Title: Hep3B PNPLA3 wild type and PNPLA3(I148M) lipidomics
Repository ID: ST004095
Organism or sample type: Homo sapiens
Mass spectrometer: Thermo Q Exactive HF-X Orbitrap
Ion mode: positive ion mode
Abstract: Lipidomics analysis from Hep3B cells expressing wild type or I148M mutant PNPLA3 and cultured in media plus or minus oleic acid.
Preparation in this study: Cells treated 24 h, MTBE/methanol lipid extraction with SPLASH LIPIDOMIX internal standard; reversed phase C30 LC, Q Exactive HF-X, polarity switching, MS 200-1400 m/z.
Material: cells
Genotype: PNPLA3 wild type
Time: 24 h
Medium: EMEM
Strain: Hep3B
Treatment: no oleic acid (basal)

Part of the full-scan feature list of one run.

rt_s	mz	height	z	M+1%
1038	874.6274	7.6e5	1	50
1038	803.6714	7.0e5	-	-
1038	1630.3910	5.9e5	1	98
1038	835.1756	5.7e5	2	94
1039	878.6604	1.4e6	1	52
1039	777.6564	1.3e6	1	33
1039	650.6415	1.0e6	1	53
1039	973.6586	9.5e5	1	42
1039	859.7360	8.6e5	1	68
1039	821.7092	8.3e5	-	-
1039	823.5678	7.0e5	-	-
1039	214.3477	6.9e5	-	-
1039	794.6857	6.4e5	1	51
1039	203.9211	6.2e5	-	-
1040	905.6703	1.3e6	1	57
1040	815.5825	7.1e5	-	-
1040	984.9045	4.9e6	1	73
1040	1011.9165	4.3e6	1	76
1040	852.6843	3.4e6	-	-
1040	989.8604	3.3e6	1	73
1040	803.6353	1.5e6	-	-
1040	920.7082	1.2e6	1	65
1040	1026.9447	6.3e5	-	-
1041	947.9109	5.6e6	1	59
1041	698.6078	1.1e6	-	-
1042	815.6292	9.0e5	-	-
1043	369.3512	2.5e6	1	29
1043	1164.8333	1.7e6	1	76
1043	853.6894	1.6e6	1	37
1043	703.5661	1.5e6	1	54
1043	701.5481	1.3e6	-	-
1043	725.6155	1.0e6	1	42
1043	696.5929	9.7e5	1	48
1043	668.6539	8.2e5	1	47
1044	878.6998	7.3e5	1	65
1046	680.6663	3.5e6	-	-
1046	828.6464	1.5e6	1	51
1046	1294.2310	7.1e5	1	99
1048	1130.3140	2.2e6	1	69
1048	1128.3146	1.9e6	1	93
1048	818.6626	1.8e6	-	-
1048	674.5830	1.6e6	1	48
1048	624.6281	9.6e5	1	50
1050	1283.1573	7.3e6	1	96
1050	1310.1674	2.1e6	1	117
1050	1288.1117	2.1e6	1	81
1050	395.3519	6.4e5	-	-
1050	1246.1619	2.6e6	1	85
1050	694.6339	2.0e6	1	62
1050	673.5739	1.7e6	-	-
1050	600.6078	1.3e6	1	43
1050	715.5624	6.0e5	-	-
1051	640.6016	6.5e5	1	51
1052	269.2262	3.1e6	1	22
1052	819.6664	8.8e5	1	38
1052	848.6910	6.7e5	1	56
1052	383.3306	6.6e5	-	-
1053	826.7134	1.5e6	1	60
1054	724.6594	8.2e5	-	-
1054	995.9103	5.7e5	1	90
1056	634.6496	5.4e6	1	48
1056	656.6315	1.1e6	1	54
1056	678.6880	7.3e5	1	36
1057	822.6733	3.0e6	1	56
1057	647.5585	1.9e6	1	50
1058	662.6445	1.5e6	-	-
1058	642.6028	1.0e6	1	50
1058	644.6342	1.0e6	1	51
1058	725.6547	5.8e5	1	46
1059	673.5738	1.5e6	1	48
1059	854.6588	1.1e6	1	61
1060	894.6939	1.5e6	1	64
1061	676.6602	6.7e6	1	52
1061	698.6423	5.7e6	1	48
1061	658.6494	4.9e6	1	44
1061	720.6975	1.4e6	1	49
1062	865.6895	5.8e5	1	47
1063	630.6161	1.7e6	1	43
1063	652.6739	8.1e5	1	51
1066	638.6463	1.1e6	1	47
1067	577.5185	8.0e5	-	-
1067	736.6445	6.7e5	1	59
1069	1030.8051	1.4e6	1	57
1069	1056.8203	1.1e6	1	55
1070	760.6929	6.5e5	-	-
1071	217.1046	6.9e5	-	-
1073	1204.3343	1.7e6	1	62
1073	656.6279	1.5e6	1	60
1073	678.6870	1.3e6	1	63
1073	1202.3345	1.2e6	1	114
1073	282.2790	1.2e6	1	18
1073	383.3306	1.0e6	-	-
1074	1300.2822	5.7e6	1	81
1074	614.6234	4.5e6	1	55
1074	688.6004	4.2e6	1	42
1074	264.2684	2.2e6	1	19
1074	1306.2739	9.6e5	1	89
1074	696.5925	8.3e5	1	54
1074	836.7328	8.1e5	1	59
1074	708.6979	6.9e5	-	-
1074	1285.2917	6.8e5	-	-
1074	656.6545	6.2e5	1	43
1074	856.6762	5.7e5	1	51
1074	214.3444	6.0e5	-	-
1075	829.7159	7.1e6	1	59
1075	822.7179	2.1e6	1	66
1075	1412.9586	1.2e6	1	84
1075	660.6649	8.3e5	1	42
1076	862.7097	1.3e6	1	60
1077	724.6047	2.3e6	-	-
1079	735.5690	1.6e6	1	45
1081	271.1514	1.3e6	-	-
1081	721.5806	6.2e5	1	53
1084	830.6632	3.4e6	1	53
1085	676.6602	1.2e6	1	49
1085	698.6423	8.2e5	1	55
1085	658.6491	8.0e5	1	41
1087	1363.9475	1.7e6	-	-
1087	995.9111	1.3e6	1	74
1087	664.6619	1.3e6	-	-
1087	646.6507	1.0e6	1	59
1090	1362.9437	2.2e6	-	-
1090	1364.9497	7.9e5	1	34
1091	795.6283	6.3e6	1	60
1091	622.6497	2.1e6	1	46
1091	733.6240	7.9e5	1	48
1091	796.6987	6.7e5	1	39
1091	868.6790	6.6e5	1	53
1091	1488.9911	5.9e5	1	76
1092	839.6649	4.3e6	1	65
1092	817.6101	3.8e6	1	59
1092	369.3514	3.8e6	1	29
1092	652.6600	3.0e6	1	48
1092	711.5685	2.5e6	1	47
1092	1371.9329	1.8e6	1	76
1092	833.5842	1.1e6	1	51
1092	706.6133	9.9e5	-	-
1092	671.5762	9.4e5	1	59
1092	674.6448	7.7e5	1	50
1092	854.6994	6.5e5	1	68
1092	880.6763	6.2e5	1	64
1093	1438.9743	1.8e6	1	87
1093	1393.9128	1.2e6	1	76
1093	367.3357	6.0e5	-	-
1095	1276.3525	7.5e5	1	121
1096	864.7643	1.3e6	-	-
1097	681.5939	7.5e5	1	44
1098	788.6751	1.5e6	1	50
1098	573.4874	1.0e6	-	-
1098	838.7482	9.4e5	1	62
1098	762.6600	8.6e5	1	47
1098	654.5819	6.0e5	1	55
1098	1397.9487	3.5e6	1	89
1098	908.7898	6.9e5	1	65
1099	1419.9269	1.9e6	1	96
1100	664.6607	5.1e6	-	-
1100	646.6497	4.5e6	1	49
1100	665.6555	4.0e6	-	-
1100	1464.9904	2.7e6	1	98
1100	708.6975	8.5e5	1	54
1101	743.6158	3.7e6	1	49
1101	696.6501	3.2e6	1	48
1101	759.5911	1.1e6	-	-
1101	467.4094	9.1e5	1	30
1101	661.6117	8.0e5	-	-
1101	521.4563	7.9e5	1	40
1101	313.2737	6.4e5	-	-
1102	712.6446	6.0e6	1	49
1102	722.6655	3.5e6	1	52
1102	727.6202	1.5e6	1	46
1102	423.3829	1.2e6	1	27
1102	493.4248	1.2e6	1	29
1103	652.6600	2.5e6	1	51
1103	766.6815	2.4e6	1	23
1103	717.6072	1.4e6	1	51
1103	1376.9593	1.1e6	1	75
1103	495.4411	5.8e5	1	35
1104	785.6067	1.2e6	-	-
1104	892.7939	7.1e5	-	-
1105	866.7795	3.0e6	1	67
1105	1445.9408	1.7e6	1	102
1105	898.7238	1.5e6	1	62
1105	871.7353	1.4e6	-	-
1105	893.7929	1.4e6	1	50
1105	577.5184	1.2e6	-	-
1105	940.7386	8.8e5	1	61
1105	890.7790	7.9e5	-	-
1106	1423.9630	3.2e6	1	80
1106	840.7640	1.6e6	1	54
1106	687.5709	1.4e6	1	55
1106	549.4873	1.1e6	-	-
1107	1032.8202	9.8e5	1	62
1107	551.5036	8.4e5	1	35
1107	662.6813	8.4e5	1	50
1107	846.7312	6.2e5	-	-
1107	605.5498	5.7e5	1	54
1108	1491.0057	1.7e6	1	91
1108	520.5089	7.5e5	-	-
1108	750.7325	5.7e5	-	-
1109	1058.8350	1.6e6	1	65
